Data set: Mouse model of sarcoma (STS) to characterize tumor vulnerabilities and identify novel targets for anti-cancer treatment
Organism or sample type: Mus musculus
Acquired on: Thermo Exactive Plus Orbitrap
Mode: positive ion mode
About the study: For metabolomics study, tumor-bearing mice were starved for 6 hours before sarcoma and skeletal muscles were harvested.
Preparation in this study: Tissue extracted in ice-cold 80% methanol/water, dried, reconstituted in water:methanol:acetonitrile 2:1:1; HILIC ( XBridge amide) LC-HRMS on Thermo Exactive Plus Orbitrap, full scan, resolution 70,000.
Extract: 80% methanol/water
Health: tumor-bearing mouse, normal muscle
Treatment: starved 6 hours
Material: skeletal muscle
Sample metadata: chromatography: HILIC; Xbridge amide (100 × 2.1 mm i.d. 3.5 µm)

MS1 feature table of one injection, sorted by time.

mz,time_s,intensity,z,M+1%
269.096,131,3.2e4,-,-
184.097,131,3.2e4,-,-
486.363,131,3.2e4,-,-
118.082,131,2.1e4,-,-
373.379,132,3.1e5,1,27
240.152,132,6.4e4,-,-
190.054,132,6.3e4,-,-
560.400,132,4.2e4,1,53
609.593,132,3.9e4,-,-
677.458,132,3.7e4,-,-
242.100,132,2.9e4,-,-
375.311,133,1.4e5,1,25
256.176,133,1.2e5,-,-
82.079,133,5.4e4,-,-
426.337,133,5.0e4,-,-
93.045,133,3.3e4,-,-
408.293,133,3.1e4,-,-
297.127,133,2.7e4,-,-
655.635,135,8.9e4,1,49
539.385,135,8.7e4,1,31
243.685,135,7.6e4,-,-
591.583,135,7.0e4,1,43
407.400,135,6.2e4,-,-
565.567,135,5.2e4,1,40
611.609,135,4.6e4,-,-
311.295,135,3.3e4,-,-
369.348,136,1.6e5,1,26
470.432,136,8.0e4,1,28
329.352,136,4.0e4,-,-
447.301,136,3.2e4,-,-
151.006,136,3.0e4,-,-
637.625,137,3.9e4,-,-
567.583,137,3.8e4,-,-
360.347,137,3.2e4,-,-
268.999,137,3.0e4,-,-
156.042,137,2.9e4,-,-
317.305,137,2.6e4,-,-
366.277,137,2.5e4,-,-
355.369,138,1.5e5,1,26
619.614,138,1.1e5,1,45
593.599,138,1.0e5,1,41
332.293,138,6.2e4,-,-
293.284,138,5.9e4,-,-
369.300,138,5.6e4,-,-
343.321,138,4.0e4,-,-
781.460,138,2.5e4,-,-
336.326,140,4.6e5,1,23
496.379,140,1.6e5,1,32
342.337,140,6.1e4,-,-
399.359,140,4.7e4,-,-
284.309,140,4.4e4,-,-
693.489,140,3.2e4,-,-
475.390,140,2.3e4,-,-
292.193,141,3.3e5,2,28
298.311,141,2.6e5,1,20
389.254,141,2.2e5,3,66
362.306,141,2.1e5,1,25
263.685,141,1.3e5,-,-
628.195,141,1.1e5,1,59
135.003,141,9.5e4,-,-
256.851,141,9.3e4,-,-
433.379,141,7.1e4,1,31
263.935,141,6.2e4,-,-
104.992,141,5.9e4,-,-
132.077,141,5.8e4,-,-
451.390,141,5.0e4,-,-
351.233,141,4.3e4,2,58
150.977,141,3.5e4,-,-
381.298,141,3.2e4,-,-
348.266,141,2.3e4,-,-
270.197,141,2.2e4,-,-
371.102,141,2.2e4,-,-
193.131,142,3.8e5,1,10
403.342,142,3.4e5,1,26
292.443,142,2.3e5,-,-
336.053,142,2.0e5,-,-
376.342,142,1.9e5,1,21
341.305,142,1.9e5,1,20
198.043,142,1.6e5,-,-
285.047,142,9.8e4,-,-
385.331,142,8.7e4,-,-
249.191,142,8.5e4,-,-
287.044,142,6.4e4,-,-
215.126,142,6.1e4,-,-
272.688,142,4.8e4,-,-
448.400,142,4.2e4,-,-
267.268,142,4.2e4,-,-
404.374,142,3.5e4,-,-
318.222,142,3.3e4,-,-
324.327,142,2.9e4,-,-
224.038,142,2.9e4,-,-
391.304,142,2.6e4,-,-
484.379,142,2.5e4,-,-
156.081,142,2.2e4,-,-
338.051,143,3.5e5,-,-
340.048,143,2.9e5,-,-
170.071,143,1.4e5,-,-
177.044,143,1.3e5,-,-
342.045,143,1.2e5,-,-
179.041,143,1.1e5,-,-
82.945,143,7.5e4,-,-
283.050,143,5.8e4,-,-
165.091,143,5.4e4,-,-
257.136,143,4.7e4,-,-
113.107,143,3.8e4,-,-
294.222,143,2.5e4,-,-
201.089,143,2.5e4,-,-
84.081,143,2.2e4,-,-
168.033,144,6.7e4,-,-
329.230,144,5.4e4,-,-
144.982,146,3.2e5,-,-
711.070,146,2.6e5,-,-
583.378,146,2.3e5,2,79
386.342,146,1.4e5,1,26
709.073,146,1.3e5,-,-
393.051,146,7.8e4,-,-
285.204,146,6.9e4,1,21
500.395,146,6.8e4,1,30
121.966,146,6.3e4,-,-
697.366,146,5.9e4,1,35
533.351,146,4.8e4,-,-
320.237,146,4.2e4,-,-
181.038,146,4.1e4,-,-
725.397,146,4.0e4,-,-
450.048,146,3.9e4,-,-
103.087,146,3.9e4,-,-
338.321,146,3.8e4,-,-
395.363,146,3.5e4,-,-
123.964,146,3.3e4,-,-
753.428,146,3.3e4,-,-
385.347,146,3.1e4,-,-
391.780,146,3.0e4,-,-
163.133,146,2.6e4,-,-
502.368,146,2.4e4,-,-
443.219,146,2.3e4,-,-
375.214,147,3.1e5,1,20
397.379,147,1.5e5,1,34
185.115,147,1.4e5,-,-
414.215,147,1.4e5,1,23
413.266,147,1.0e5,1,31
719.059,147,6.7e4,-,-
221.020,147,4.9e4,-,-
601.366,147,3.8e4,-,-
336.231,147,3.7e4,-,-
345.204,147,3.0e4,-,-
399.347,147,3.0e4,-,-
271.188,147,2.8e4,-,-
382.368,147,2.6e4,-,-
158.118,147,2.2e4,-,-
359.241,148,3.7e5,1,19
356.353,148,2.6e5,1,24
114.893,148,2.3e5,-,-
429.241,148,1.7e5,1,28
221.163,148,1.6e5,-,-
71.084,148,1.4e5,-,-
74.071,148,8.9e4,-,-
157.084,148,6.7e4,-,-
209.105,148,6.5e4,-,-
622.313,148,6.4e4,-,-
351.100,148,6.1e4,-,-
139.915,148,5.3e4,-,-
714.065,148,5.1e4,-,-
237.137,148,4.9e4,-,-
497.374,148,4.3e4,-,-
116.891,148,4.3e4,-,-
251.126,148,4.3e4,-,-
437.303,148,4.2e4,-,-
301.178,148,4.2e4,-,-
708.649,148,4.0e4,-,-
552.061,148,4.0e4,-,-
273.168,148,3.5e4,-,-
707.076,148,3.4e4,-,-
102.128,148,3.3e4,-,-
170.855,148,3.2e4,-,-
421.330,148,2.8e4,-,-
231.171,148,2.6e4,-,-
335.125,148,2.5e4,-,-
334.215,148,2.3e4,-,-
301.142,148,2.1e4,-,-
103.956,149,1.2e5,-,-
351.244,149,1.0e5,3,57
666.369,149,8.1e4,1,32
401.342,149,7.5e4,1,36
458.384,149,5.3e4,-,-
105.954,149,4.9e4,-,-
122.097,149,3.9e4,-,-
371.270,149,3.6e4,-,-
448.350,149,2.9e4,-,-
156.158,149,2.6e4,-,-
173.079,149,2.5e4,-,-
172.852,149,2.3e4,-,-
526.362,150,4.3e5,2,61
398.242,150,1.4e5,1,23
540.426,150,9.5e4,1,35
457.277,150,7.4e4,-,-
223.170,150,2.8e4,-,-
113.133,150,2.7e4,-,-
343.210,150,2.5e4,-,-
469.228,150,2.2e4,-,-
214.159,150,2.1e4,-,-
713.067,152,3.6e5,-,-
763.606,152,3.2e5,1,41
71.085,152,2.8e5,-,-
715.064,152,2.6e5,1,12
430.285,152,2.4e5,1,27
638.337,152,2.3e5,1,32
621.311,152,2.2e5,-,-
71.084,152,2.2e5,-,-
446.054,152,2.1e5,-,-
391.285,152,1.9e5,-,-
444.057,152,1.6e5,-,-
92.828,152,1.6e5,-,-
499.058,152,1.2e5,-,-
372.294,152,1.2e5,-,-
448.051,152,1.1e5,-,-
391.053,152,9.6e4,-,-
497.060,152,8.1e4,-,-
758.651,152,8.0e4,1,41
501.055,152,7.8e4,-,-
442.059,152,5.7e4,-,-
444.404,152,5.5e4,-,-
395.049,152,5.2e4,-,-
93.079,152,4.9e4,-,-
470.317,152,4.8e4,-,-
473.317,152,4.3e4,-,-
389.057,152,4.1e4,-,-
544.351,152,4.0e4,-,-
712.068,152,3.9e4,-,-
503.051,152,3.8e4,-,-
551.062,152,3.6e4,-,-
304.743,152,2.8e4,-,-
495.064,152,2.5e4,-,-
614.405,152,2.4e4,-,-
96.922,153,3.7e5,-,-
80.948,153,2.5e5,-,-
98.919,153,1.4e5,-,-
554.058,153,3.2e4,-,-
371.081,153,2.5e4,-,-
371.296,154,3.7e5,1,19
129.050,154,3.4e4,-,-
563.440,154,2.5e4,-,-
577.448,154,2.2e4,-,-
371.291,155,4.9e5,-,-
447.347,155,9.4e4,-,-
451.256,155,5.9e4,-,-
334.253,155,3.2e4,-,-
250.215,155,3.1e4,-,-
360.325,156,8.0e4,-,-
454.369,156,6.3e4,1,41
467.231,156,5.5e4,-,-
453.405,158,4.4e5,1,30
144.982,158,3.4e5,-,-
675.676,158,3.4e5,1,45
74.096,158,3.1e5,-,-
130.065,158,2.2e5,-,-
383.400,158,2.1e5,-,-
409.379,158,9.7e4,-,-
449.266,158,8.7e4,1,29
321.316,158,7.6e4,-,-
376.298,158,7.6e4,-,-
148.040,158,7.6e4,-,-
320.296,158,4.4e4,-,-
352.358,158,2.8e4,-,-
577.519,159,3.6e5,1,45
191.082,159,3.4e5,-,-
766.560,159,2.1e5,1,51
166.098,159,1.2e5,-,-
603.535,159,1.2e5,1,57
174.079,159,1.1e5,-,-
792.574,159,9.6e4,-,-
667.951,159,8.6e4,2,92
749.533,159,5.8e4,-,-
108.056,160,4.8e5,-,-
175.087,160,4.5e5,-,-
253.165,160,3.3e5,-,-
207.061,160,2.6e5,-,-
194.118,160,2.4e5,-,-
111.055,160,2.3e5,-,-
215.139,160,2.2e5,-,-
314.218,160,2.0e5,-,-
165.114,160,2.0e5,-,-
300.290,160,1.9e5,-,-
145.097,160,1.7e5,-,-
137.071,160,1.7e5,-,-
85.026,160,1.6e5,-,-
221.092,160,1.4e5,-,-
83.060,160,1.4e5,-,-
358.244,160,1.1e5,-,-
86.060,160,1.1e5,-,-
203.122,160,1.1e5,-,-
110.060,160,1.1e5,-,-
134.064,160,1.0e5,-,-
102.055,160,1.0e5,-,-
125.071,160,9.6e4,-,-
372.260,160,9.1e4,-,-
165.139,160,8.7e4,-,-
142.087,160,8.4e4,-,-
107.049,160,7.9e4,-,-
173.071,160,7.7e4,-,-
132.045,160,7.6e4,-,-
760.585,160,7.0e4,-,-
183.186,160,6.5e4,-,-
392.288,160,5.6e4,-,-
145.076,160,5.0e4,-,-
606.377,160,4.5e4,-,-
758.569,160,4.2e4,-,-
256.170,160,2.4e4,-,-
554.288,161,4.9e5,1,35
313.330,161,3.8e5,1,13
351.244,161,3.7e5,-,-
887.565,161,3.4e5,1,57
72.045,161,3.4e5,-,-
155.154,161,2.9e5,-,-
446.326,161,2.9e5,-,-
650.439,161,2.7e5,1,32
205.170,161,2.7e5,-,-
812.544,161,2.5e5,1,41
440.373,161,2.4e5,-,-
146.060,161,2.3e5,-,-
625.519,161,2.2e5,1,55
530.288,161,2.2e5,-,-
790.559,161,2.1e5,1,48
445.636,161,2.0e5,3,73
594.377,161,2.0e5,1,38
596.335,161,1.8e5,1,36
187.144,161,1.7e5,-,-
106.588,161,1.7e5,-,-
217.155,161,1.6e5,-,-
328.233,161,1.6e5,-,-
472.342,161,1.6e5,-,-
230.140,161,1.5e5,-,-
476.373,161,1.4e5,-,-
399.358,161,1.3e5,-,-
885.548,161,1.3e5,1,39
876.560,161,1.3e5,-,-
599.504,161,1.3e5,1,54
480.406,161,1.3e5,-,-
622.408,161,1.3e5,-,-
224.077,161,1.2e5,-,-
524.336,161,1.2e5,-,-
572.336,161,1.1e5,-,-
106.084,161,1.1e5,-,-
194.081,161,1.1e5,-,-
508.304,161,1.0e5,-,-
91.054,161,1.0e5,-,-
651.535,161,1.0e5,-,-
442.389,161,9.8e4,-,-
218.093,161,9.4e4,-,-
427.386,161,9.1e4,-,-
676.418,161,9.0e4,-,-
678.469,161,9.0e4,-,-
128.107,161,8.6e4,-,-
620.392,161,8.0e4,-,-
473.251,161,8.0e4,-,-
548.335,161,7.9e4,-,-
884.542,161,7.5e4,-,-
189.058,161,7.1e4,-,-
608.391,161,6.8e4,-,-
581.365,161,6.7e4,-,-
653.550,161,6.0e4,-,-
74.060,161,5.3e4,-,-
200.184,161,4.6e4,-,-
279.094,161,4.3e4,-,-
80.050,162,3.7e5,-,-
493.364,162,2.9e5,1,30
788.544,162,2.9e5,1,53
334.479,162,2.2e5,-,-
808.513,162,2.0e5,-,-
261.131,162,1.7e5,-,-
79.041,162,1.6e5,-,-
284.207,162,1.3e5,-,-
834.527,162,1.3e5,1,52
384.311,162,1.2e5,-,-
203.139,162,1.2e5,-,-
623.348,162,1.1e5,-,-
305.158,162,1.0e5,-,-
217.105,162,8.0e4,-,-
85.025,162,7.9e4,-,-
440.337,162,7.1e4,-,-
148.043,162,7.0e4,-,-
650.403,162,6.2e4,-,-
230.150,162,5.8e4,-,-
810.526,162,5.8e4,-,-
169.134,162,4.5e4,-,-
82.537,162,4.4e4,-,-
232.133,162,2.3e4,-,-
133.086,163,1.4e5,-,-
460.390,163,1.4e5,-,-
572.372,163,1.1e5,1,40
177.112,163,7.3e4,-,-
212.149,163,5.2e4,-,-
636.388,163,4.9e4,-,-
246.170,163,3.0e4,-,-
70.065,163,2.3e4,-,-
173.075,165,4.4e5,-,-
570.357,165,3.3e5,1,35
394.295,165,3.2e5,1,24
327.202,165,2.0e5,-,-
580.361,165,1.9e5,-,-
526.314,165,1.7e5,1,26
